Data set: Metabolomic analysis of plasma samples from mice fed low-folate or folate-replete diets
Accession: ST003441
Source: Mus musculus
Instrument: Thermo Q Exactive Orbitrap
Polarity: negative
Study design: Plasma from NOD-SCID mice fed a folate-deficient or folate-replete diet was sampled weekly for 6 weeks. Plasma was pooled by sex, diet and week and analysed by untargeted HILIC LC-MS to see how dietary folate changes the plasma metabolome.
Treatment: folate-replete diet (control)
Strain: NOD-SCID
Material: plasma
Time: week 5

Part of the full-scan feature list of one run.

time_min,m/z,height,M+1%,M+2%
9.24,211.098,6.2e4,-,-
9.24,495.165,6.1e4,-,-
9.24,137.025,6.0e4,-,-
9.24,221.155,5.3e4,-,-
9.24,331.125,4.8e4,-,-
9.24,155.071,4.5e4,-,-
9.24,703.212,4.1e4,-,-
9.24,190.036,3.9e4,-,-
9.24,227.104,3.6e4,-,-
9.24,180.067,3.6e4,-,-
9.24,134.048,3.5e4,-,-
9.26,146.059,3.1e5,-,-
9.26,181.029,3.0e5,-,-
9.26,356.151,2.7e5,-,-
9.26,109.041,2.6e5,-,-
9.26,385.093,2.3e5,-,-
9.26,403.104,1.7e5,-,-
9.26,322.114,1.5e5,-,-
9.26,300.121,1.1e5,-,-
9.26,357.078,1.1e5,-,-
9.26,203.021,1.1e5,-,-
9.26,334.106,9.5e4,-,-
9.26,215.057,7.5e4,-,-
9.26,534.161,7.0e4,-,-
9.26,120.997,5.7e4,-,-
9.26,233.925,4.4e4,-,-
9.26,351.070,4.2e4,-,-
9.26,200.042,3.8e4,-,-
9.28,329.088,1.4e5,-,-
9.28,187.073,1.2e5,-,-
9.28,261.056,1.2e5,-,-
9.28,238.109,1.2e5,-,-
9.28,503.147,1.0e5,-,-
9.28,189.077,6.2e4,-,-
9.28,329.079,5.6e4,-,-
9.28,231.099,5.3e4,-,-
9.28,227.093,5.1e4,-,-
9.28,524.202,4.8e4,-,-
9.28,475.148,4.3e4,-,-
9.28,101.072,4.2e4,-,-
9.28,153.093,3.2e4,-,-
9.28,205.018,3.2e4,-,-
9.28,386.183,2.8e4,-,-
9.30,481.165,2.6e5,20,-
9.30,79.957,2.2e5,-,-
9.30,125.036,1.8e5,-,-
9.30,276.064,1.4e5,-,-
9.30,202.073,1.3e5,-,-
9.30,129.039,1.2e5,-,-
9.30,529.059,9.5e4,-,-
9.30,231.088,4.1e4,-,-
9.30,281.028,4.0e4,-,-
9.30,396.167,3.6e4,-,-
9.30,177.093,3.5e4,-,-
9.30,227.053,3.2e4,-,-
9.30,269.213,3.0e4,-,-
9.32,145.058,2.9e5,-,-
9.32,382.049,2.9e5,-,-
9.32,321.081,2.2e5,17,-
9.32,286.061,2.2e5,-,-
9.32,128.055,2.1e5,-,-
9.32,212.835,1.7e5,-,-
9.32,127.898,1.5e5,-,-
9.32,397.006,1.2e5,-,-
9.32,99.009,1.2e5,-,-
9.32,432.131,1.2e5,-,-
9.32,459.171,1.0e5,-,-
9.32,183.018,1.0e5,-,-
9.32,514.103,6.2e4,-,-
9.32,508.005,5.4e4,-,-
9.32,205.160,5.3e4,-,-
9.32,166.018,5.1e4,-,-
9.32,184.062,4.5e4,-,-
9.32,201.020,4.2e4,-,-
9.32,185.046,3.5e4,-,-
9.32,141.019,3.3e4,-,-
9.32,456.985,3.2e4,-,-
9.32,131.072,3.1e4,-,-
9.32,137.987,2.9e4,-,-
9.32,313.103,2.9e4,-,-
9.32,871.596,2.9e4,-,-
9.32,84.046,2.9e4,-,-
9.34,147.030,2.9e5,-,-
9.34,309.110,2.7e5,-,-
9.34,460.111,2.7e5,-,-
9.34,319.079,1.1e5,-,-
9.34,188.105,8.1e4,-,-
9.34,145.098,7.2e4,-,-
9.34,438.116,7.1e4,-,-
9.34,628.164,5.5e4,-,-
9.34,378.995,4.8e4,-,-
9.34,154.088,4.6e4,-,-
9.34,168.016,4.6e4,-,-
9.34,650.145,4.1e4,-,-
9.34,199.098,3.8e4,-,-
9.34,255.010,3.4e4,-,-
9.36,142.999,3.1e5,-,-
9.36,439.056,2.3e5,-,-
9.36,145.069,2.2e5,-,-
9.36,308.033,1.3e5,-,-
9.36,239.141,1.3e5,-,-
9.36,115.004,1.1e5,-,-
9.36,607.108,9.8e4,-,-
9.36,207.037,8.8e4,-,-
9.36,175.062,8.3e4,-,-
9.36,460.026,5.2e4,-,-
9.36,454.094,4.1e4,-,-
9.36,492.121,4.0e4,-,-
9.36,127.007,4.0e4,-,-
9.36,164.072,4.0e4,-,-
9.36,82.030,3.8e4,-,-
9.36,181.967,3.2e4,-,-
9.36,124.988,2.9e4,-,-
9.38,487.179,2.9e5,19,-
9.38,214.833,1.7e5,-,-
9.38,124.043,1.4e5,-,-
9.38,482.093,9.6e4,-,-
9.38,337.090,8.4e4,-,-
9.38,270.077,7.1e4,-,-
9.38,216.831,6.7e4,-,-
9.38,434.125,6.3e4,-,-
9.38,203.057,6.2e4,-,-
9.38,586.054,6.2e4,-,-
9.38,259.013,4.2e4,-,-
9.38,629.092,4.0e4,-,-
9.38,124.019,3.9e4,-,-
9.38,485.026,3.8e4,-,-
9.38,281.151,3.8e4,-,-
9.38,308.025,3.5e4,-,-
9.38,330.015,2.9e4,-,-
9.38,153.067,2.9e4,-,-
9.40,486.023,1.4e5,-,-
9.40,417.062,8.5e4,-,-
9.40,218.011,4.6e4,-,-
9.40,187.098,4.1e4,-,-
9.40,580.973,3.6e4,-,-
9.40,733.051,2.8e4,-,-
9.42,173.046,1.5e5,-,-
9.42,316.035,1.3e5,-,-
9.42,408.045,7.1e4,-,-
9.42,218.068,6.8e4,-,-
9.42,299.098,5.4e4,-,-
9.42,455.031,3.9e4,-,-
9.42,398.005,3.8e4,-,-
9.42,523.030,3.5e4,-,-
9.44,521.035,1.9e5,-,-
9.44,564.999,1.3e5,-,-
9.44,314.041,1.1e5,-,-
9.44,396.007,1.1e5,-,-
9.44,646.051,7.1e4,-,-
9.44,95.025,5.2e4,-,-
9.44,411.985,4.9e4,-,-
9.44,624.069,4.6e4,-,-
9.44,771.068,3.9e4,-,-
9.44,117.056,3.4e4,-,-
9.44,711.998,3.4e4,-,-
9.44,228.000,2.9e4,-,-
9.44,866.561,2.7e4,-,-
9.46,125.900,2.6e5,-,-
9.46,499.052,1.6e5,-,-
9.46,543.018,1.5e5,-,-
9.46,300.040,1.3e5,-,-
9.46,124.045,1.0e5,-,-
9.46,124.015,8.1e4,-,-
9.46,793.049,5.7e4,-,-
9.46,613.124,5.7e4,-,-
9.46,396.020,4.6e4,-,-
9.46,124.022,4.1e4,-,-
9.46,181.088,4.0e4,-,-
9.46,749.086,3.6e4,-,-
9.46,690.015,3.3e4,-,-
9.46,501.048,3.3e4,-,-
9.46,431.092,2.6e4,-,-
9.48,418.002,2.7e5,10,13
9.48,286.979,2.0e5,-,-
9.48,125.005,1.8e5,-,-
9.48,311.110,7.2e4,-,-
9.48,379.083,6.4e4,-,-
9.48,668.033,4.8e4,-,-
9.48,363.092,4.6e4,-,-
9.48,585.127,4.1e4,-,-
9.48,400.951,3.5e4,-,-
9.48,254.016,3.4e4,-,-
9.48,461.038,3.3e4,-,-
9.48,648.078,3.2e4,-,-
9.48,208.099,3.1e4,-,-
9.50,113.036,2.2e5,-,-
9.50,377.087,1.6e5,-,-
9.50,479.925,8.5e4,-,-
9.50,357.940,5.3e4,-,-
9.50,257.079,5.0e4,-,-
9.50,488.106,4.8e4,-,-
9.50,473.163,4.2e4,-,-
9.50,111.045,4.1e4,-,-
9.50,140.036,3.6e4,-,-
9.50,815.030,3.6e4,-,-
9.50,124.017,3.2e4,-,-
9.50,236.078,3.0e4,-,-
9.52,401.948,1.5e5,19,-
9.52,298.972,9.4e4,-,-
